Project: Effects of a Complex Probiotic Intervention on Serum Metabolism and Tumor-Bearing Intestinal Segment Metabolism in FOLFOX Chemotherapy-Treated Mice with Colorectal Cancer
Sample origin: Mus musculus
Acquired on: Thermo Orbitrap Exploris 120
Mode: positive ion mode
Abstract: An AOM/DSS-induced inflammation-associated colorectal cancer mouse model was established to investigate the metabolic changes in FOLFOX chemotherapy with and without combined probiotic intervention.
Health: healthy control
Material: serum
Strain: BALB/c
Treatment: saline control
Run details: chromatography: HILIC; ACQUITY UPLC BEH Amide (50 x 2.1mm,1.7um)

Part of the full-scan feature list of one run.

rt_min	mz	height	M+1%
4.14	146.027	5.8e4	-
4.15	128.071	2.5e6	6
4.15	333.141	1.7e6	12
4.15	226.084	8.0e5	-
4.15	262.888	6.3e5	-
4.15	382.838	3.3e5	-
4.15	278.862	3.2e5	-
4.15	242.079	2.7e5	-
4.15	398.812	2.7e5	-
4.15	293.098	2.6e5	-
4.15	288.254	2.6e5	19
4.15	262.103	2.1e5	-
4.15	202.071	1.2e5	-
4.15	244.191	1.2e5	-
4.15	213.087	1.1e5	-
4.15	502.788	9.4e4	-
4.15	215.082	8.8e4	-
4.15	414.786	8.8e4	-
4.15	212.165	8.0e4	-
4.15	407.229	7.7e4	-
4.15	155.046	7.7e4	-
4.15	294.836	7.1e4	-
4.15	89.035	6.5e4	-
4.15	264.884	6.3e4	-
4.15	312.155	6.0e4	-
4.16	84.044	1.3e6	4
4.16	235.093	7.7e5	-
4.16	154.074	7.5e5	-
4.16	148.061	6.0e5	-
4.16	309.129	5.0e5	17
4.16	132.066	2.9e5	-
4.16	166.053	2.6e5	-
4.16	114.055	2.4e5	-
4.16	298.101	2.1e5	-
4.16	213.066	1.8e5	-
4.16	164.045	1.7e5	-
4.16	336.088	1.7e5	-
4.16	259.093	1.6e5	-
4.16	337.143	1.6e5	20
4.16	166.086	1.5e5	-
4.16	150.058	1.3e5	-
4.16	148.074	1.1e5	-
4.16	518.762	1.1e5	-
4.16	182.081	1.1e5	-
4.16	496.340	1.1e5	-
4.16	404.819	9.4e4	-
4.16	420.794	7.6e4	-
4.16	524.372	6.4e4	-
4.16	136.064	6.2e4	-
4.16	703.576	6.0e4	-
4.18	305.146	1.2e6	11
4.18	164.921	2.2e5	-
4.18	177.106	2.0e5	-
4.18	284.870	1.8e5	-
4.18	365.174	1.4e5	-
4.18	300.844	1.3e5	-
4.18	163.050	8.9e4	-
4.18	218.092	7.9e4	-
4.18	142.061	7.8e4	-
4.18	408.181	7.2e4	-
4.18	188.071	7.1e4	-
4.18	288.119	6.9e4	-
4.18	306.852	6.9e4	-
4.19	180.895	1.3e5	-
4.19	285.120	6.3e4	-
4.19	111.067	6.2e4	-
4.19	322.826	6.0e4	-
4.19	365.204	5.8e4	-
4.20	170.093	3.2e6	-
4.20	247.129	3.3e5	12
4.20	174.135	2.4e5	-
4.20	168.077	1.2e5	-
4.20	174.099	1.1e5	-
4.22	203.139	3.5e5	8
4.22	232.141	2.4e5	-
4.22	351.159	1.6e5	-
4.22	233.113	1.5e5	-
4.22	156.087	1.2e5	-
4.22	204.134	1.1e5	-
4.23	180.088	2.3e5	-
4.23	173.021	7.9e4	-
4.23	253.203	7.3e4	-
4.24	327.080	4.5e5	-
4.24	188.176	1.1e5	-
4.24	211.192	7.0e4	-
4.26	83.060	9.9e5	-
4.26	212.043	2.1e5	-
4.26	186.099	1.1e5	-
4.26	429.211	5.8e4	-
4.27	293.099	6.3e4	-
4.28	266.160	4.0e5	-
4.28	304.162	6.3e4	-
4.30	156.069	1.1e5	-
4.31	110.071	1.1e6	-
4.31	597.787	9.8e4	59
4.32	171.096	2.4e5	-
4.34	83.061	1.0e6	-
4.34	156.069	1.6e5	-
4.34	128.954	9.2e4	-
4.34	551.239	7.0e4	-
4.34	170.089	6.4e4	-
4.36	140.093	4.4e5	6
4.38	198.135	1.5e5	-
4.40	156.949	9.7e4	-
4.42	158.104	7.7e4	-
4.42	239.187	6.1e4	-
4.43	404.176	4.0e5	19
4.43	255.134	2.7e5	13
4.45	108.056	1.1e5	-
4.45	239.139	1.1e5	-
4.45	107.967	5.9e4	-
4.46	337.172	3.0e6	13
4.46	225.124	8.2e5	11
4.46	662.308	1.8e5	55
4.46	712.832	1.3e5	72
4.46	332.193	8.4e4	-
4.46	172.922	6.6e4	-
4.47	295.150	3.3e5	12
4.47	144.928	6.2e4	-
4.49	156.085	2.1e5	-
4.50	106.086	1.5e5	-
4.53	783.335	1.3e5	98
4.53	791.847	9.9e4	-
4.53	187.144	6.1e4	-
4.54	233.150	8.3e5	-
4.54	790.883	8.3e4	-
4.55	263.160	7.7e4	-
4.57	820.869	2.0e6	80
4.57	770.345	3.9e5	75
4.57	831.860	3.5e5	82
4.57	861.385	2.5e5	-
4.57	178.059	1.2e5	-
4.57	205.118	1.2e5	-
4.57	842.850	9.9e4	82
4.57	219.134	7.9e4	-
4.57	839.847	7.8e4	-
4.57	402.099	7.6e4	-
4.57	781.336	7.5e4	77
4.58	143.082	1.1e5	-
4.58	266.173	1.0e5	-
4.58	430.162	8.8e4	-
4.58	288.088	7.3e4	-
4.58	170.129	6.5e4	-
4.59	291.155	1.8e5	-
4.59	386.125	9.6e4	-
4.61	898.920	1.2e6	93
4.61	606.943	3.0e5	84
4.61	599.616	2.6e5	87
4.61	1093.665	1.8e5	-
4.61	375.099	1.3e5	-
4.61	909.911	1.0e5	90
4.61	1098.288	6.5e4	-
4.61	159.113	6.4e4	-
4.62	848.396	2.7e5	85
4.62	281.049	2.6e5	-
4.62	1093.293	2.3e5	41
4.62	359.125	2.2e5	-
4.62	977.494	1.2e5	-
4.62	791.386	6.5e4	-
4.62	1091.664	6.2e4	-
4.62	297.023	6.1e4	-
4.62	1098.538	6.1e4	-
4.62	252.157	5.8e4	-
4.63	184.073	2.8e6	5
4.63	304.162	8.3e5	10
4.63	982.989	3.6e5	-
4.63	262.051	3.4e5	-
4.63	982.739	3.3e5	84
4.63	1093.541	1.9e5	-
4.63	983.491	1.9e5	-
4.63	982.488	1.7e5	-
4.63	977.244	1.4e5	-
4.63	884.388	1.2e5	94
4.63	206.055	1.0e5	-
4.63	988.233	9.5e4	-
4.63	1092.040	9.3e4	-
4.63	275.160	9.1e4	-
4.65	247.165	9.4e4	-
4.65	1094.414	7.1e4	102
4.65	1090.037	6.1e4	-
4.66	217.155	1.8e5	-
4.66	239.002	1.1e5	-
4.66	1093.915	1.1e5	65
4.66	1096.038	1.1e5	80
4.66	1096.288	9.7e4	52
4.66	1098.163	7.8e4	-
4.66	1094.164	7.8e4	85
4.66	316.979	6.8e4	-
4.66	1094.793	6.7e4	150
4.66	1097.415	6.3e4	87
4.66	1089.912	5.8e4	-
4.66	1091.789	5.8e4	208
4.67	276.156	5.0e5	11
4.67	1092.165	1.3e5	-
4.67	241.031	1.1e5	-
4.67	1090.164	6.2e4	-
4.69	293.171	1.9e5	-
4.69	973.819	8.9e4	-
4.69	1090.290	8.4e4	-
4.69	1095.044	7.8e4	-
